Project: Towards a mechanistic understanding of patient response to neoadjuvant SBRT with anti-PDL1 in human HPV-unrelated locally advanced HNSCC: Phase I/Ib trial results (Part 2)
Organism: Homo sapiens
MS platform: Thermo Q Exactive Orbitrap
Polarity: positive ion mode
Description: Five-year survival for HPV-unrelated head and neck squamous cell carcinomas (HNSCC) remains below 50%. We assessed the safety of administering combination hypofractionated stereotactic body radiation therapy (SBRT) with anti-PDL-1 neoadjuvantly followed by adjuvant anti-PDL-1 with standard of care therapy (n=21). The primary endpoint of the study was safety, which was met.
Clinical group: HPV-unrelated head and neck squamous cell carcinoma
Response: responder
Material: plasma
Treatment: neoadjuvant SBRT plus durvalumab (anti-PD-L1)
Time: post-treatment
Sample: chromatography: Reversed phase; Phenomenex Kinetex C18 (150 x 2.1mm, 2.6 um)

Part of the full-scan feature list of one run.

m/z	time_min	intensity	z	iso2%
190.979	0.56	1.9e6	-	-
149.953	0.56	9.0e5	-	-
192.976	0.57	1.0e6	1	63
124.041	0.57	1.0e6	-	-
156.984	0.57	7.0e5	-	-
141.006	0.58	1.0e6	-	-
71.029	0.58	7.0e5	-	-
74.032	0.58	6.3e5	-	-
83.039	0.59	2.0e6	-	-
241.999	0.59	1.2e6	1	28
169.046	0.59	8.4e5	1	21
100.033	0.59	6.7e5	-	-
182.033	0.59	6.1e5	-	-
270.964	0.59	5.8e5	-	-
151.035	0.60	4.5e7	1	14
82.537	0.60	3.5e7	-	-
123.040	0.60	3.2e7	1	14
128.019	0.60	1.2e7	1	12
99.531	0.60	1.0e7	-	-
239.966	0.60	8.3e6	1	12
73.532	0.60	7.9e6	-	-
84.960	0.60	7.1e6	-	-
110.009	0.60	7.0e6	1	14
208.039	0.60	6.4e6	1	-
280.993	0.60	6.1e6	1	13
83.536	0.60	5.2e6	-	-
152.036	0.60	5.0e6	1	5
100.024	0.60	4.6e6	1	12
83.037	0.60	4.2e6	-	-
164.067	0.60	4.1e6	1	13
124.041	0.60	3.7e6	1	6
257.977	0.60	3.0e6	1	16
82.014	0.60	3.0e6	1	14
265.015	0.60	2.4e6	1	28
141.051	0.60	2.2e6	1	15
192.062	0.60	1.8e6	1	13
369.924	0.60	1.5e6	1	-
185.023	0.60	1.5e6	1	-
216.950	0.60	1.3e6	1	14
129.020	0.60	1.2e6	-	-
91.024	0.60	1.1e6	1	16
223.988	0.60	9.0e5	-	-
74.530	0.60	8.5e5	-	-
74.032	0.60	8.3e5	-	-
286.941	0.60	7.9e5	-	-
91.542	0.60	7.5e5	-	-
111.009	0.60	7.3e5	-	-
458.855	0.60	6.9e5	-	-
213.018	0.60	6.2e5	-	-
198.939	0.60	6.0e5	-	-
245.915	0.60	5.9e5	-	-
146.030	0.60	5.6e5	-	-
79.519	0.60	5.5e5	-	-
102.034	0.60	1.3e8	1	2
90.526	0.60	1.1e8	1	2
167.013	0.60	9.1e7	1	1
125.986	0.60	8.2e7	1	-
81.520	0.60	5.7e7	-	-
94.045	0.60	4.7e7	-	-
143.997	0.60	2.7e7	1	1
97.991	0.60	2.1e7	1	-
139.018	0.60	2.1e7	1	1
255.944	0.60	1.7e7	1	1
70.013	0.60	1.6e7	-	-
79.018	0.60	1.4e7	-	-
122.547	0.60	1.1e7	-	-
102.535	0.60	1.1e7	-	-
91.027	0.60	7.4e6	-	-
95.044	0.60	6.7e6	-	-
296.970	0.60	6.0e6	1	2
94.545	0.60	4.7e6	-	-
102.970	0.60	4.5e6	-	-
116.002	0.60	3.6e6	-	-
82.022	0.60	3.3e6	-	-
232.928	0.60	3.1e6	-	-
214.917	0.60	3.1e6	-	-
94.547	0.60	2.6e6	-	-
120.981	0.60	2.5e6	-	-
385.901	0.60	2.1e6	-	-
171.005	0.60	2.0e6	-	-
273.954	0.60	1.8e6	1	-
102.532	0.60	1.8e6	-	-
129.979	0.60	1.6e6	-	-
130.086	0.60	1.5e6	-	-
83.517	0.60	1.2e6	-	-
91.524	0.60	7.5e5	-	-
103.032	0.60	7.4e5	-	-
162.007	0.60	7.3e5	-	-
250.938	0.60	7.2e5	-	-
344.875	0.60	6.9e5	-	-
259.937	0.60	6.8e5	-	-
70.514	0.60	6.7e5	-	-
168.010	0.60	6.6e5	-	-
180.044	0.60	6.4e5	-	-
396.885	0.60	5.6e5	-	-
147.990	0.60	5.5e5	-	-
114.558	0.60	5.3e5	-	-
109.042	0.60	5.3e5	-	-
95.545	0.60	5.2e5	-	-
147.113	0.61	4.1e6	1	-
282.904	0.61	2.6e6	-	-
133.097	0.61	1.9e6	1	-
88.023	0.61	1.6e6	-	-
323.931	0.61	1.2e6	-	-
334.914	0.61	1.2e6	-	-
266.927	0.61	9.2e5	-	-
116.070	0.61	8.9e5	-	-
307.953	0.61	8.9e5	-	-
412.862	0.61	7.8e5	-	-
193.973	0.61	3.0e6	-	-
152.947	0.61	3.0e6	-	-
350.892	0.61	2.5e6	-	-
418.879	0.61	2.1e6	-	-
156.077	0.61	2.1e6	-	-
486.866	0.61	1.5e6	-	-
204.957	0.61	1.3e6	1	-
554.854	0.61	1.1e6	-	-
402.902	0.61	9.0e5	-	-
140.068	0.61	8.7e5	-	-
470.889	0.61	7.1e5	-	-
170.958	0.61	6.9e5	-	-
288.921	0.62	1.3e7	1	2
220.934	0.62	1.0e7	1	-
356.909	0.62	5.0e6	1	-
424.896	0.62	4.7e6	1	-
272.944	0.62	2.2e6	1	11
340.931	0.62	1.1e6	1	-
408.919	0.62	1.0e6	1	13
622.841	0.62	8.2e5	-	-
690.829	0.62	6.8e5	-	-
304.895	0.62	6.4e5	-	-
476.906	0.62	6.1e5	1	-
538.876	0.62	5.3e5	-	-
111.039	0.63	1.2e7	-	-
492.883	0.63	3.0e6	1	-
560.871	0.63	2.3e6	-	-
628.858	0.63	2.0e6	-	-
696.846	0.63	1.8e6	-	-
764.833	0.63	1.3e6	-	-
832.820	0.63	9.0e5	1	-
111.541	0.63	8.8e5	-	-
185.115	0.63	2.0e6	-	-
900.808	0.63	6.3e5	1	-
566.888	0.64	1.1e7	1	3
634.875	0.64	9.3e6	1	4
702.862	0.64	8.3e6	1	5
770.850	0.64	6.0e6	1	4
838.837	0.64	4.2e6	1	5
906.825	0.64	2.5e6	1	-
668.869	0.64	1.5e6	-	-
191.076	0.64	1.3e6	-	-
177.061	0.64	1.3e6	-	-
736.856	0.64	1.3e6	-	-
718.836	0.64	9.5e5	-	-
600.881	0.64	9.4e5	-	-
974.812	0.64	9.1e5	-	-
804.844	0.64	8.7e5	-	-
744.843	0.64	7.6e5	-	-
169.095	0.64	6.6e5	-	-
676.856	0.64	6.4e5	-	-
327.051	0.64	6.3e5	-	-
155.079	0.64	6.1e5	-	-
710.849	0.64	5.8e5	-	-
301.140	0.64	5.4e5	-	-
270.977	0.64	5.3e5	-	-
226.951	0.64	1.3e8	1	1
158.964	0.64	3.7e7	1	1
362.926	0.64	2.5e7	1	2
430.913	0.64	2.3e7	1	3
498.900	0.64	1.4e7	1	4
242.925	0.64	1.3e7	1	7
294.938	0.64	1.2e7	1	2
378.900	0.64	3.3e6	-	-
446.887	0.64	2.7e6	1	-
175.119	0.64	2.5e6	-	-
310.912	0.64	1.8e6	-	-
189.160	0.64	1.7e6	1	-
514.874	0.64	1.6e6	-	-
174.938	0.64	1.6e6	-	-
582.862	0.64	1.3e6	-	-
650.849	0.64	1.1e6	1	-
786.824	0.64	8.1e5	-	-
135.003	0.64	7.4e5	-	-
178.059	0.64	7.1e5	-	-
200.040	0.64	7.0e5	-	-
854.811	0.64	5.8e5	-	-
170.092	0.64	5.6e5	-	-
90.977	0.65	8.1e7	1	-
420.884	0.65	6.3e6	-	-
488.871	0.65	4.4e6	-	-
556.859	0.65	3.3e6	-	-
106.950	0.65	2.0e6	-	-
422.881	0.65	1.9e6	-	-
255.977	0.65	1.3e6	-	-
132.003	0.65	1.2e6	-	-
828.809	0.65	1.1e6	-	-
694.831	0.65	7.1e5	-	-
896.796	0.65	7.0e5	-	-
762.819	0.65	6.2e5	-	-
216.922	0.65	3.8e7	-	-
218.920	0.65	1.2e7	-	-
352.897	0.65	8.2e6	-	-
232.896	0.65	5.6e6	-	-
284.910	0.65	3.1e6	-	-
148.935	0.65	2.6e6	-	-
354.894	0.65	2.2e6	-	-
120.003	0.65	1.5e6	-	-
280.092	0.65	9.8e5	-	-
191.040	0.66	7.9e6	1	-
206.894	0.66	6.0e6	-	-
208.891	0.66	3.6e6	-	-
96.922	0.66	2.8e6	-	-
264.852	0.66	2.0e6	-	-
225.034	0.66	1.3e6	-	-
134.019	0.66	1.2e6	-	-
150.014	0.66	9.4e5	-	-
98.919	0.66	8.7e5	-	-
382.766	0.66	6.9e5	-	-
177.025	0.66	5.2e5	-	-
162.112	0.66	2.0e8	1	-
104.107	0.66	4.2e7	1	-
80.948	0.66	2.9e7	-	-
147.076	0.66	1.8e7	1	-
90.055	0.66	1.4e7	1	-
82.945	0.66	1.0e7	-	-
256.820	0.66	8.7e6	-	-
169.058	0.66	7.1e6	1	-
254.823	0.66	6.9e6	-	-
138.906	0.66	5.6e6	-	-
196.865	0.66	5.1e6	-	-
198.862	0.66	5.0e6	-	-
120.065	0.66	4.9e6	1	-
258.817	0.66	4.1e6	-	-
140.903	0.66	3.6e6	-	-
219.026	0.66	3.2e6	1	-
314.779	0.66	3.2e6	-	-
372.737	0.66	2.8e6	-	-
164.029	0.66	2.5e6	-	-
374.734	0.66	2.3e6	-	-
148.060	0.66	2.2e6	-	-
176.103	0.66	2.1e6	-	-
76.039	0.66	1.9e6	-	-
198.085	0.66	1.9e6	-	-
312.782	0.66	1.8e6	-	-
316.776	0.66	1.8e6	-	-
432.693	0.66	1.7e6	-	-
430.696	0.66	1.6e6	-	-
200.859	0.66	1.5e6	-	-
370.740	0.66	1.5e6	-	-
272.794	0.66	1.2e6	-	-
169.986	0.66	1.1e6	-	-
248.998	0.66	1.1e6	-	-
106.050	0.66	1.0e6	-	-
306.957	0.66	9.7e5	-	-
84.044	0.66	9.2e5	-	-
270.797	0.66	8.5e5	-	-
151.048	0.66	8.3e5	-	-
260.814	0.66	8.2e5	-	-
376.731	0.66	8.0e5	-	-
102.055	0.66	7.9e5	-	-
220.066	0.66	7.2e5	-	-
388.711	0.66	7.1e5	-	-
163.110	0.66	6.8e5	-	-
318.773	0.66	6.5e5	-	-
274.791	0.66	6.1e5	-	-
330.753	0.66	6.1e5	-	-
142.901	0.66	5.7e5	-	-
214.836	0.66	5.7e5	-	-
308.954	0.66	5.6e5	-	-
203.052	0.67	7.1e7	1	1
114.066	0.67	2.6e7	1	-
383.115	0.67	6.6e6	1	-
318.969	0.67	3.6e6	-	-
261.011	0.67	3.3e6	-	-
244.079	0.67	3.2e6	1	-
76.076	0.67	2.8e6	-	-
320.966	0.67	2.3e6	-	-
376.928	0.67	2.3e6	-	-
378.925	0.67	2.0e6	-	-
136.048	0.67	1.8e6	-	-
494.842	0.67	1.8e6	-	-
164.930	0.67	1.4e6	-	-
94.065	0.67	1.2e6	-	-
496.839	0.67	1.1e6	-	-
263.007	0.67	1.1e6	-	-
142.948	0.67	7.9e5	-	-
192.024	0.67	6.7e5	-	-
380.922	0.67	6.3e5	-	-
214.006	0.67	5.6e5	-	-
436.883	0.67	5.5e5	-	-
364.916	0.67	5.2e5	-	-
132.077	0.67	2.0e7	1	1
138.055	0.67	1.0e7	1	-
74.060	0.67	5.5e6	-	-
146.117	0.67	4.7e6	-	-
80.049	0.67	3.2e6	1	-
74.096	0.67	1.8e6	-	-
82.065	0.67	9.7e5	-	-
121.072	0.68	1.7e6	-	-
122.027	0.68	5.4e5	-	-
116.070	0.68	6.9e7	1	1
236.998	0.68	4.0e7	1	1
451.006	0.68	4.5e6	1	-
70.065	0.68	3.8e6	-	-
252.972	0.68	3.3e6	1	7
144.102	0.68	2.5e6	-	-
154.969	0.68	1.3e6	-	-
102.066	0.68	1.0e6	-	-
879.024	0.68	7.9e5	-	-
466.980	0.68	6.2e5	-	-
686.997	0.68	5.3e5	-	-
215.016	0.69	6.8e8	1	1
86.096	0.69	2.0e8	1	-
137.046	0.69	7.1e7	1	-
118.086	0.69	7.0e7	1	16
132.102	0.69	6.5e7	1	-
204.123	0.69	5.3e7	1	1
210.061	0.69	5.0e7	1	1
407.042	0.69	3.8e7	1	3
182.081	0.69	2.7e7	1	-
429.024	0.69	2.5e7	1	4
166.086	0.69	2.1e7	1	-
265.203	0.69	1.9e7	2	-
72.081	0.69	1.7e7	1	-
159.028	0.69	1.2e7	1	-
129.018	0.69	1.2e7	-	-
169.035	0.69	1.2e7	1	-
230.990	0.69	1.2e7	1	7
87.100	0.69	1.1e7	-	-
193.034	0.69	1.1e7	1	-
160.133	0.69	9.5e6	1	-
147.029	0.69	9.4e6	1	-
130.050	0.69	9.3e6	1	-
175.024	0.69	8.6e6	1	-
136.076	0.69	8.4e6	1	-
150.058	0.69	7.1e6	1	2
165.055	0.69	6.2e6	1	4
139.003	0.69	5.8e6	-	-
643.033	0.69	5.7e6	1	6
229.154	0.69	4.9e6	1	-
144.982	0.69	4.8e6	-	-
130.086	0.69	3.7e6	1	-
256.042	0.69	3.3e6	1	-
218.138	0.69	3.0e6	1	-
192.159	0.69	2.7e6	-	-
102.128	0.69	2.5e6	-	-
291.069	0.69	2.5e6	-	-
157.013	0.69	2.4e6	-	-
405.026	0.69	2.4e6	1	-
295.574	0.69	2.2e6	2	-
310.112	0.69	2.2e6	-	-
351.054	0.69	2.1e6	-	-
146.980	0.69	2.1e6	-	-
665.015	0.69	2.0e6	1	-
529.399	0.69	2.0e6	1	-
123.044	0.69	2.0e6	-	-
324.128	0.69	2.0e6	-	-
133.032	0.69	1.8e6	-	-
147.044	0.69	1.7e6	-	-
98.984	0.69	1.5e6	-	-
269.087	0.69	1.5e6	-	-
444.998	0.69	1.4e6	-	-
229.118	0.69	1.2e6	-	-
857.042	0.69	1.2e6	-	-
158.117	0.69	1.1e6	-	-
150.104	0.69	1.1e6	-	-
192.069	0.69	1.0e6	-	-
186.112	0.69	8.5e5	-	-
232.154	0.69	8.5e5	-	-
163.053	0.69	8.4e5	-	-
119.049	0.69	8.3e5	-	-
209.092	0.69	8.3e5	-	-
119.016	0.69	8.1e5	-	-
148.097	0.69	8.0e5	-	-
590.140	0.69	7.6e5	1	-
374.106	0.69	7.0e5	-	-
615.034	0.69	6.8e5	-	-
241.154	0.69	6.5e5	-	-
324.084	0.69	5.9e5	-	-
202.118	0.69	5.6e5	-	-
172.133	0.69	5.5e5	-	-
308.020	0.69	5.4e5	-	-
542.143	0.69	2.0e7	1	3
699.865	0.69	1.7e7	1	2
188.070	0.69	5.4e6	1	-
368.127	0.69	4.9e6	1	-
205.097	0.69	4.2e6	1	-
745.871	0.69	2.3e6	1	-
486.154	0.69	1.7e6	1	-
441.978	0.69	1.5e6	-	-
440.980	0.69	1.1e6	-	-
437.972	0.69	1.1e6	-	-
409.018	0.69	9.4e5	-	-
212.007	0.69	8.0e5	-	-
181.072	0.69	7.5e5	-	-
795.850	0.69	7.2e5	-	-
438.979	0.69	5.5e5	-	-
350.116	0.70	1.4e8	1	4
729.839	0.70	3.1e6	1	-
731.855	0.70	2.7e6	1	-
